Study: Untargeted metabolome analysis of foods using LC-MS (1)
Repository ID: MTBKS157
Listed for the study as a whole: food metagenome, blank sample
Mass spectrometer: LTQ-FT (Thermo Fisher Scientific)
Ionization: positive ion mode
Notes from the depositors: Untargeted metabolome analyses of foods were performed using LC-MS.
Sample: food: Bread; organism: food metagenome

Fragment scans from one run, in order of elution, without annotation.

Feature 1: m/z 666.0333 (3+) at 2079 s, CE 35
642.7772 = 288
647.8298 = 125
651.2785 = 137
655.2866 = 178
737.0764 = 127
850.5623 = 125
862.0696 = 148
925.6977 = 239
1960.0018 = 137
1990.0841 = 999

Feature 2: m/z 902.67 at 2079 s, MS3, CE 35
589.6165 = 143
680.5281 = 162
710.5283 = 466
744.3161 = 143
745.9456 = 209
788.6423 = 151
810.2188 = 999
813.3372 = 167
873.3176 = 195
888.1411 = 295

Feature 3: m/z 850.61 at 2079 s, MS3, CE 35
583.4008 = 451
697.6954 = 378
710.4498 = 343
769.0777 = 657
769.8690 = 642
784.7325 = 490
803.7211 = 403
813.9748 = 916
835.5130 = 999
839.1651 = 512

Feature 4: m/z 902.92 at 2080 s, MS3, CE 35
646.0096 = 379
746.1876 = 433
795.0317 = 163
796.2108 = 135
801.0961 = 218
810.1982 = 999
836.2418 = 256
874.9527 = 186
884.5904 = 196
890.9617 = 210

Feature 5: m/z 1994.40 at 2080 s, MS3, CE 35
1877.6147 = 147
1909.1277 = 799
1910.7410 = 999
1936.0415 = 708
1940.1213 = 114
1947.8762 = 107
1969.9670 = 166
1987.8413 = 447
1989.7639 = 114
1991.2534 = 137

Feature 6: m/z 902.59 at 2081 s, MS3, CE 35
380.4490 = 166
589.3623 = 195
653.1988 = 192
653.8570 = 244
788.7173 = 192
810.1685 = 999
865.0353 = 167
866.0801 = 233
882.1804 = 319
891.0079 = 245

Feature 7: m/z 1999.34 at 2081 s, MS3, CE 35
1818.9482 = 39
1888.7605 = 88
1909.4214 = 178
1940.7947 = 154
1947.5503 = 999
1972.7141 = 492
1980.5923 = 157
1986.5959 = 186
1987.7231 = 134
1989.8015 = 92

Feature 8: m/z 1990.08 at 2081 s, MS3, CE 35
1840.5769 = 554
1905.7893 = 218
1906.4907 = 454
1917.4124 = 461
1929.8716 = 276
1939.0703 = 470
1979.7451 = 417
1980.3684 = 999
1983.3748 = 576
1984.3477 = 205

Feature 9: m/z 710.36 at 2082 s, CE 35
549.5111 = 556
632.7687 = 312
663.9045 = 346
672.7310 = 299
677.3136 = 999
678.4201 = 489
691.4328 = 747
692.2002 = 833
697.0357 = 535
697.8504 = 394

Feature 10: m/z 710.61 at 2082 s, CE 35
644.0510 = 457
668.4988 = 573
677.3659 = 999
678.3859 = 473
693.7015 = 422
697.1281 = 865
697.8294 = 666
698.5647 = 654
699.7750 = 584
701.6397 = 585

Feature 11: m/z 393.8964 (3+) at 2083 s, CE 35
171.1055 = 35
199.0402 = 53
491.4168 = 999
540.9899 = 132

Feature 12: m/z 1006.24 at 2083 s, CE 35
729.6843 = 568
867.9484 = 453
872.2346 = 892
936.4172 = 609
978.4532 = 871
979.5101 = 500
981.5400 = 531
988.2974 = 999
989.7961 = 819
993.3250 = 502

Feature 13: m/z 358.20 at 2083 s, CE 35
199.1599 = 123
227.0135 = 999
243.0003 = 41
261.1884 = 59
340.2409 = 136

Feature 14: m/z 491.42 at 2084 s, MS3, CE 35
201.0573 = 452
229.0111 = 751
319.0899 = 194
328.1269 = 192
377.2726 = 233
377.8870 = 234
433.8593 = 216
434.4792 = 220
482.6537 = 999
483.3556 = 238

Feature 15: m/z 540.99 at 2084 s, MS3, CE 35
214.8531 = 95
289.4107 = 83
433.8868 = 999
438.1613 = 76
458.0129 = 99
496.5214 = 540
501.5031 = 95
525.2857 = 78
526.2847 = 149
532.0575 = 80

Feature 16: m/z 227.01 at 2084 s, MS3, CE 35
69.9289 = 61
199.1148 = 999

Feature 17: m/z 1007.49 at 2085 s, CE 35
808.6702 = 210
862.4683 = 183
957.3274 = 999
959.1573 = 255
979.3247 = 255
983.1163 = 208
992.4438 = 197
994.0868 = 201
996.0183 = 333
996.6237 = 286

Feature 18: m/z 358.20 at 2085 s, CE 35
199.0833 = 142
227.1319 = 999
242.9108 = 55
261.1429 = 35
340.1956 = 99

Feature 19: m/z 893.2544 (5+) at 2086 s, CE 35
637.4503 = 265
836.0934 = 157
928.9387 = 248
957.2744 = 911
1078.0186 = 209
1238.4844 = 147
1276.1222 = 220
1968.0233 = 328
1973.5314 = 233
1979.6027 = 999

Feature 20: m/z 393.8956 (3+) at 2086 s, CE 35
171.1529 = 33
199.0157 = 64
491.4568 = 999
540.9188 = 101

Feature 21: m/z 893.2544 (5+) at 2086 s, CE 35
637.4304 = 260
836.1865 = 180
842.9064 = 189
874.9022 = 231
882.8746 = 145
957.2536 = 999
1238.2046 = 175
1275.8268 = 243
1956.6241 = 157
1990.8585 = 249

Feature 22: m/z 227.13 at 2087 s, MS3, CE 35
69.8325 = 32
199.0639 = 999

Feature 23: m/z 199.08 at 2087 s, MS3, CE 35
69.9338 = 537
102.0611 = 57
114.7826 = 510
153.0640 = 619
153.9541 = 999
164.0837 = 117
181.0290 = 50
181.8617 = 69

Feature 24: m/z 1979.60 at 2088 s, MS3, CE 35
1878.5662 = 245
1909.1479 = 339
1918.5491 = 406
1948.3872 = 161
1952.8757 = 225
1958.8337 = 303
1960.0288 = 859
1967.1123 = 999
1975.0942 = 478
1977.6172 = 757

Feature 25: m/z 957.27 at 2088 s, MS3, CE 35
678.2217 = 450
768.9151 = 553
807.1242 = 296
815.0322 = 448
836.0676 = 710
900.0363 = 459
911.3882 = 453
921.4027 = 999
932.9942 = 659
941.8655 = 593

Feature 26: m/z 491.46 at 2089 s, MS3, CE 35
201.1402 = 667
229.0420 = 523
283.1619 = 200
328.2075 = 276
377.3178 = 999
433.8995 = 595
438.9359 = 202
446.8051 = 339
455.9306 = 475
482.7395 = 939

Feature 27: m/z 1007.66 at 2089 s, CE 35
628.4309 = 245
808.7552 = 303
874.8979 = 105
911.0118 = 122
912.2798 = 247
924.1179 = 105
957.2485 = 999
961.0693 = 114
983.0605 = 328
989.2727 = 204

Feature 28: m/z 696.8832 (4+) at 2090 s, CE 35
643.1499 = 674
655.4507 = 370
659.8640 = 999
664.5366 = 879
679.1804 = 492
686.0729 = 419
841.7344 = 309
1948.9437 = 763
1965.5935 = 357
1980.8943 = 440

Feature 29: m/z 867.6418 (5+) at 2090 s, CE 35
509.2858 = 159
786.9659 = 150
836.1870 = 418
914.9456 = 149
929.0966 = 326
957.3608 = 999
1077.9604 = 315
1238.2385 = 161
1276.2192 = 161
1971.5895 = 570

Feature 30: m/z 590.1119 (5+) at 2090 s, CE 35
559.0044 = 410
576.4594 = 347
624.8393 = 405
625.4420 = 762
657.9805 = 999
676.7409 = 371
700.4085 = 430
704.9092 = 977
1957.9250 = 381
1988.4982 = 423

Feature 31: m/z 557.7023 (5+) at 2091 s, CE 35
518.4600 = 87
546.5890 = 71
636.0395 = 48
657.8433 = 72
659.9166 = 75
664.4728 = 304
1900.6031 = 68
1914.2767 = 44
1973.3210 = 85
1989.7585 = 999

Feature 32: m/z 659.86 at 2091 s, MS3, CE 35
461.7603 = 295
467.7302 = 708
574.0818 = 304
583.5883 = 490
603.2959 = 999
610.3226 = 378
637.7125 = 202
639.7231 = 69
643.0851 = 463
653.7836 = 155

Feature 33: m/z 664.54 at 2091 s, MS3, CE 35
534.3578 = 136
583.5507 = 201
602.7840 = 204
605.8879 = 158
610.6152 = 999
614.7689 = 222
639.9443 = 147
646.4232 = 927
650.6030 = 322
651.2693 = 585

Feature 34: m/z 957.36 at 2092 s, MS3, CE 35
661.1347 = 591
742.5229 = 534
769.7046 = 848
825.3716 = 411
830.8074 = 444
835.8875 = 908
896.7510 = 999
899.7075 = 640
900.4921 = 590
924.4324 = 649

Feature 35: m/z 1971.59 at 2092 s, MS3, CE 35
1824.1687 = 317
1830.7456 = 143
1901.9302 = 304
1912.5474 = 351
1918.4153 = 238
1929.8943 = 138
1943.4355 = 999
1951.2505 = 137
1959.9546 = 413
1967.5964 = 324

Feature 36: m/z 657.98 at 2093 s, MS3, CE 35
483.0468 = 134
491.9523 = 73
501.4268 = 64
555.3048 = 74
583.5692 = 143
589.3361 = 100
638.2294 = 73
640.6961 = 107
646.4967 = 999
647.8497 = 66

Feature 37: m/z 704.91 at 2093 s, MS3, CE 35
482.2518 = 185
588.3179 = 181
623.8267 = 211
624.4504 = 420
638.6602 = 514
646.7828 = 225
659.7650 = 464
678.0601 = 344
687.0450 = 555
691.3459 = 999

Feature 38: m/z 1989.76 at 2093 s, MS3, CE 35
1876.1084 = 112
1910.9255 = 999
1913.1296 = 67
1917.1125 = 207
1930.2004 = 241
1937.8328 = 185
1963.6843 = 463
1966.9504 = 106
1972.4182 = 94
1989.7402 = 266

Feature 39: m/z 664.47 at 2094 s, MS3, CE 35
583.5765 = 256
603.1601 = 357
610.5433 = 999
619.2395 = 230
631.6201 = 225
643.4920 = 349
646.2613 = 404
648.2731 = 219
650.9649 = 824
655.3848 = 314

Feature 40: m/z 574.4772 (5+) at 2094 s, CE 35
497.4518 = 113
518.9818 = 108
551.8282 = 139
555.0621 = 588
675.8499 = 252
689.2991 = 186
690.1133 = 122
693.7109 = 999
1981.8870 = 181
1995.5873 = 346

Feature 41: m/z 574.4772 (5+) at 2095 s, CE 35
555.0341 = 399
675.9759 = 135
689.1995 = 143
693.7361 = 475
1924.1912 = 152
1929.1814 = 171
1936.8124 = 201
1957.8988 = 272
1977.2845 = 999
1987.3523 = 336

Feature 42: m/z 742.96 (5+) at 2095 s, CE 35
726.7791 = 217
728.8932 = 436
732.2866 = 376
826.5151 = 841
834.5651 = 164
855.0492 = 418
859.3239 = 185
887.1216 = 587
891.6584 = 183
1994.6173 = 999

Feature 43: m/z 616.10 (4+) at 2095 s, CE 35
555.0880 = 250
576.2379 = 79
583.3536 = 999
600.3750 = 190
739.6252 = 601
740.3154 = 176
777.4607 = 480
1942.9296 = 76
1986.4161 = 126
1995.0188 = 251

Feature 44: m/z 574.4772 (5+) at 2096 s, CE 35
497.3458 = 172
554.9335 = 560
689.1948 = 156
693.5558 = 999
1919.7565 = 228
1946.3489 = 307
1957.7985 = 386
1970.7694 = 203
1984.7693 = 298
1997.7126 = 186

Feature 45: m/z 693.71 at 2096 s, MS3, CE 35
619.9545 = 338
651.2082 = 245
651.8456 = 245
665.1234 = 479
669.3703 = 999
673.3452 = 161
675.9973 = 258
681.8968 = 525
682.9136 = 230
684.2091 = 226

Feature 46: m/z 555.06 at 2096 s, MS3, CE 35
490.1838 = 164
497.3586 = 999
517.4504 = 163
519.0686 = 172
532.3575 = 150
534.6526 = 321
540.6627 = 264
542.4366 = 290
544.2241 = 182
546.1463 = 311

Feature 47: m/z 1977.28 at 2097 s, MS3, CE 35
1898.0334 = 84
1907.6345 = 999
1914.2273 = 284
1946.5374 = 264
1947.3167 = 103
1951.2573 = 124
1951.8782 = 105
1957.6140 = 52
1960.2554 = 195
1973.9187 = 85

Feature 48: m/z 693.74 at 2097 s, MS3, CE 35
570.4996 = 128
610.5031 = 135
647.4854 = 295
649.8552 = 239
664.5740 = 161
668.8870 = 388
671.9130 = 529
675.3826 = 383
676.6702 = 225
682.3414 = 999

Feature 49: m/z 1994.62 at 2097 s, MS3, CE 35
1827.8076 = 206
1842.7878 = 62
1903.1992 = 355
1915.1621 = 78
1943.3542 = 999
1953.1970 = 80
1958.7102 = 157
1965.4961 = 64
1966.3892 = 112
1976.4343 = 504

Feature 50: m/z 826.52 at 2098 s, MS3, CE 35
716.7560 = 668
731.4945 = 161
741.1784 = 444
746.0815 = 211
751.0753 = 417
754.7590 = 250
764.5009 = 999
782.4246 = 181
797.4084 = 461
815.0178 = 301

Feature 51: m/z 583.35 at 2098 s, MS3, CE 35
425.9266 = 120
431.8045 = 929
506.6827 = 218
519.5021 = 999
544.3022 = 209
549.9941 = 784
550.8832 = 253
567.6199 = 165
571.1083 = 179
572.2127 = 543

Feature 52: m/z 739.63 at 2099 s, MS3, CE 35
620.5817 = 459
647.5161 = 598
658.5686 = 394
663.1823 = 285
695.6758 = 549
696.4962 = 267
701.5813 = 308
722.2338 = 427
727.7765 = 942
728.4658 = 999

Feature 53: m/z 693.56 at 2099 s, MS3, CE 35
264.7153 = 171
413.8232 = 526
419.1550 = 228
549.0218 = 353
614.3629 = 458
647.8526 = 320
663.3249 = 215
671.8284 = 937
680.4283 = 999
683.1833 = 130

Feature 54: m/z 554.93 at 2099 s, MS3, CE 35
434.2751 = 206
439.5813 = 221
453.7415 = 305
497.1819 = 999
531.2276 = 224
532.1394 = 261
534.3067 = 301
540.9438 = 285
545.6113 = 461
547.8436 = 326

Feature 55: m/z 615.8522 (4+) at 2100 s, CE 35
555.0886 = 274
576.2106 = 94
579.0023 = 68
582.7924 = 94
583.4012 = 999
600.3649 = 106
739.7896 = 702
777.5499 = 495
1942.4347 = 160
1989.2360 = 384

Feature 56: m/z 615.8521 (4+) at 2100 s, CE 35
555.0679 = 179
576.3796 = 80
583.4431 = 999
600.4841 = 107
702.1088 = 53
739.4078 = 215
740.0329 = 398
777.5790 = 346
1931.2899 = 69
1972.1420 = 92

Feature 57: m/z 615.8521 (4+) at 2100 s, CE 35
555.0379 = 176
571.9953 = 56
576.2136 = 80
583.2621 = 999
600.2047 = 110
701.6463 = 75
739.6303 = 691
777.3649 = 418
1962.2303 = 51
1999.7805 = 480

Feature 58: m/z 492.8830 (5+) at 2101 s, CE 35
412.6935 = 60
437.3885 = 227
465.7283 = 120
480.3858 = 69
550.0386 = 259
554.9975 = 169
583.2967 = 999
715.3309 = 67
739.7659 = 229
1977.5549 = 166

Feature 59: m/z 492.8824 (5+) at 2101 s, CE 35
437.5438 = 214
465.7514 = 107
549.9040 = 203
555.0594 = 215
583.3720 = 999
739.8331 = 254
1909.3947 = 82
1982.4045 = 108
1992.2191 = 80
1994.4735 = 73

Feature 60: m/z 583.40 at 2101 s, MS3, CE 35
365.4809 = 80
431.8656 = 487
506.7290 = 226
519.5770 = 999
545.2172 = 77
548.5270 = 104
549.7648 = 307
555.0004 = 144
558.5848 = 70
571.1695 = 153
